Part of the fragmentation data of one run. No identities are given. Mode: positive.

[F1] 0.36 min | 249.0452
- strong (> 30 %): 129.003, 143.019, 147.013, 155.019, 173.029, 189.024, 249.045
- medium (10–30 %): 101.008, 119.019, 131.019, 159.013, 161.029, 171.013, 177.024
- weak (≤ 10 %): 113.008, 153.003, 167.019, 183.014, 185.029, 203.040, 221.050, 231.034

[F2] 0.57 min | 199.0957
- strong (> 30 %): 93.070, 95.049, 99.044, 111.080, 135.080, 139.075, 163.075, 181.085, 199.094
- medium (10–30 %): 79.054, 97.065, 107.085, 109.065, 113.059, 121.065, 153.091
- weak (≤ 10 %): 83.049, 85.065, 123.044, 127.075, 140.046, 155.071

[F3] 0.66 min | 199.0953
- strong (> 30 %): 95.049, 99.044, 135.080, 139.075, 163.075, 181.085, 199.094
- medium (10–30 %): 93.070, 97.065, 107.085, 109.065, 111.080, 121.065, 153.091
- weak (≤ 10 %): 79.054, 85.065, 99.080, 113.059, 117.070, 123.044, 140.047, 141.054

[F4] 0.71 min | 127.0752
- strong (> 30 %): 81.070, 85.028, 99.080, 109.028, 109.065, 127.073
- medium (10–30 %): 79.054, 81.034, 83.049, 85.051, 85.065, 99.044
- weak (≤ 10 %): 84.960, 109.101

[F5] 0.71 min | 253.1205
- strong (> 30 %): 121.039, 235.108, 253.120
- medium (10–30 %): 97.065
- weak (≤ 10 %): 139.050, 159.055

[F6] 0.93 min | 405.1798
- strong (> 30 %): 199.064, 217.075, 245.069
- medium (10–30 %): 227.059, 359.176
- weak (≤ 10 %): 162.171, 244.053, 397.654

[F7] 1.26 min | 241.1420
- strong (> 30 %): 241.141
- medium (10–30 %): 99.044, 181.085
- weak (≤ 10 %): 111.081, 135.080, 167.070, 177.092, 184.133, 223.094

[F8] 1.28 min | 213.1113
- strong (> 30 %): 213.109
- medium (10–30 %): 88.075, 111.080, 169.085, 195.101
- weak (≤ 10 %): 93.070, 107.049, 107.085, 121.065, 123.080, 135.080, 149.096, 151.038, 151.075, 153.090, 167.034, 167.070, 177.091

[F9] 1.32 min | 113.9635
- strong (> 30 %): 90.948, 113.964
- medium (10–30 %): 108.958

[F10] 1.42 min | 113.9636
- strong (> 30 %): 90.948, 113.964
- medium (10–30 %): 108.958

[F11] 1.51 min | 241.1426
- strong (> 30 %): 241.141
- medium (10–30 %): 223.095
- weak (≤ 10 %): 93.892, 99.044, 121.064, 123.079, 165.091, 177.017, 181.086, 195.101, 205.087, 212.234, 223.133

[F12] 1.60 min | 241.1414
- strong (> 30 %): 241.140
- medium (10–30 %): 223.095
- weak (≤ 10 %): 99.043, 109.064, 111.044, 132.073, 177.090, 181.086, 183.102

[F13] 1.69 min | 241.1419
- strong (> 30 %): 241.140
- medium (10–30 %): 99.044, 181.086, 223.096
- weak (≤ 10 %): 93.070, 95.049, 109.064, 123.080, 135.152, 149.095, 163.075, 167.070, 177.090, 195.101, 197.048, 223.133

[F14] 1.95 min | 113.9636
- strong (> 30 %): 90.948, 113.964
- medium (10–30 %): 108.958

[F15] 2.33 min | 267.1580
- strong (> 30 %): 209.117, 249.147, 267.156
- medium (10–30 %): 99.044, 101.060, 107.085, 111.081, 123.080, 125.059, 149.096, 167.106, 189.127, 191.107, 207.138, 231.138
- weak (≤ 10 %): 95.049, 97.065, 121.101, 125.096, 135.080, 163.111, 171.117

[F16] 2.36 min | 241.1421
- strong (> 30 %): 97.065, 99.044, 111.080, 181.122, 205.122, 223.132, 241.141
- medium (10–30 %): 85.065, 93.070, 101.060, 107.086, 109.065, 125.060, 127.075, 135.080, 139.075, 159.117, 163.112, 177.091, 177.127, 181.086, 195.101

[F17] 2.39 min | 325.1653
- strong (> 30 %): 191.081, 325.163
- medium (10–30 %): 307.155
- weak (≤ 10 %): 81.034, 99.044, 173.071, 175.087, 289.115, 307.126

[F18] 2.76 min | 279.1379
- strong (> 30 %): 211.075, 225.091, 237.091, 279.139
- medium (10–30 %): 107.049, 117.070, 131.049, 135.080, 199.075, 223.075
- weak (≤ 10 %): 79.054, 81.070, 93.070, 109.065, 115.054, 116.062, 120.044, 129.069, 132.056, 133.064, 145.065, 261.126

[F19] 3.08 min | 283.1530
- strong (> 30 %): 99.044, 283.152
- medium (10–30 %): 93.070, 125.060, 145.101, 163.112, 165.091
- weak (≤ 10 %): 79.054, 81.070, 83.049, 95.085, 97.065, 107.049, 107.085, 119.086, 121.101, 123.080, 135.117, 137.096, 173.096, 183.101, 265.142

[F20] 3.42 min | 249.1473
- strong (> 30 %): 249.147
- medium (10–30 %): 93.070, 99.044, 121.065, 131.085, 133.101, 135.080, 145.101, 163.111, 189.091, 189.127, 191.106, 231.137
- weak (≤ 10 %): 105.069, 107.085, 109.065, 119.086, 123.080, 147.117, 159.081, 161.096, 171.116

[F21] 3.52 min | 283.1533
- strong (> 30 %): 93.070, 95.085, 99.044, 107.049, 135.117, 145.101, 163.112, 227.127, 265.144, 283.152
- medium (10–30 %): 81.070, 95.049, 107.086, 109.065, 119.085, 121.101, 123.080, 125.060, 149.096, 181.122, 205.122, 247.132

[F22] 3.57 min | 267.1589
- strong (> 30 %): 99.044, 209.117, 249.148, 267.157
- medium (10–30 %): 93.070, 97.065, 105.070, 107.085, 109.065, 111.080, 119.085, 121.065, 121.101, 123.080, 145.101, 149.096, 163.111, 181.122, 189.127, 191.107, 207.138, 231.137

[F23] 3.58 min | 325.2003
- strong (> 30 %): 325.198
- medium (10–30 %): 95.049, 99.044, 123.080, 127.111, 135.080, 181.049
- weak (≤ 10 %): 81.070, 93.070, 95.085, 97.065, 107.049, 107.085, 109.065, 119.085, 125.096, 133.101, 161.096, 209.115, 251.162, 289.180, 307.190

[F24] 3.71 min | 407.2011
- strong (> 30 %): 251.125, 407.200
- medium (10–30 %): 293.135
- weak (≤ 10 %): 93.070, 99.044, 107.085, 109.064, 125.095, 135.080, 167.067, 181.084, 207.098, 233.115, 265.140, 291.154, 389.190

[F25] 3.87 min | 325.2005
- strong (> 30 %): 325.197
- medium (10–30 %): 83.049, 93.070, 95.049, 95.085, 97.065, 99.044, 107.085, 109.065, 109.101, 119.086, 123.080, 125.096, 135.080, 137.096, 156.011, 289.179, 307.191
- weak (≤ 10 %): 81.070, 121.101, 125.059, 142.061

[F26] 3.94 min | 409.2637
- strong (> 30 %): 93.070, 95.085, 97.065, 99.044, 107.085, 109.065, 111.080, 119.085, 123.080, 125.096, 133.101, 135.080, 135.116, 137.096, 147.117, 149.096, 151.076, 161.096, 165.091, 183.102, 293.135, 373.199

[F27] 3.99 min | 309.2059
- strong (> 30 %): 99.044, 107.085, 291.195, 309.204
- medium (10–30 %): 81.070, 93.070, 95.049, 95.085, 97.065, 109.065, 109.101, 111.080, 119.085, 121.101, 123.080, 125.096, 127.112, 145.101, 163.112, 181.122, 205.122, 273.185

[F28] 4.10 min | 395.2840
- strong (> 30 %): 81.070, 93.070, 95.085, 99.044, 105.070, 107.085, 109.065, 109.101, 121.101, 123.080, 125.096, 127.075, 127.111, 133.101, 137.096, 145.101, 153.091, 155.107, 161.096, 163.112, 171.117, 377.232

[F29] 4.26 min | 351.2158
- strong (> 30 %): 351.214
- medium (10–30 %): 93.070, 95.085, 99.044, 105.069, 107.085, 109.064, 111.080, 119.085, 121.101, 133.101, 145.100, 333.205
- weak (≤ 10 %): 81.070, 95.049, 97.064, 109.101, 123.080, 125.096, 127.075, 135.080, 149.096

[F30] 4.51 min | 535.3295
- strong (> 30 %): 535.327
- medium (10–30 %): 335.182, 419.241
- weak (≤ 10 %): 78.093, 91.054, 95.049, 107.085, 137.096, 145.102, 145.876, 165.090, 207.097, 251.125, 291.157, 309.168, 333.204, 384.031, 393.225, 477.281

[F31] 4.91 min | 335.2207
- strong (> 30 %): 335.219
- medium (10–30 %): 93.070, 125.096, 317.211
- weak (≤ 10 %): 81.070, 85.065, 95.085, 105.070, 107.085, 109.065, 111.080, 119.085, 121.101, 123.080, 133.101, 135.080, 145.101, 149.096, 151.111, 157.101, 159.116, 173.132

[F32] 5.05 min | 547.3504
- strong (> 30 %): 97.102, 99.044, 105.070, 107.086, 109.881, 119.085, 123.081, 125.096, 141.091, 143.107, 149.097, 189.113, 217.944, 258.034, 489.318

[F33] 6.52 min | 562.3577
- strong (> 30 %): 89.060, 133.086, 177.111, 465.382
- medium (10–30 %): 100.877, 214.754, 549.736

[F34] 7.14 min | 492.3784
- strong (> 30 %): 394.404
- medium (10–30 %): 130.159, 281.247
- weak (≤ 10 %): 109.101, 187.220, 189.041, 251.047, 307.110, 363.172, 371.272, 404.690

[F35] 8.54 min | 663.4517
- strong (> 30 %): 327.078, 383.140, 439.202, 495.265, 551.327
- medium (10–30 %): 607.389
- weak (≤ 10 %): 663.455

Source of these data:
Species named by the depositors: Homo sapiens
Instrument: Q Exactive
Setting: house
Material: surface swab
Extract: ethanol
Title: Homechem LCMS data
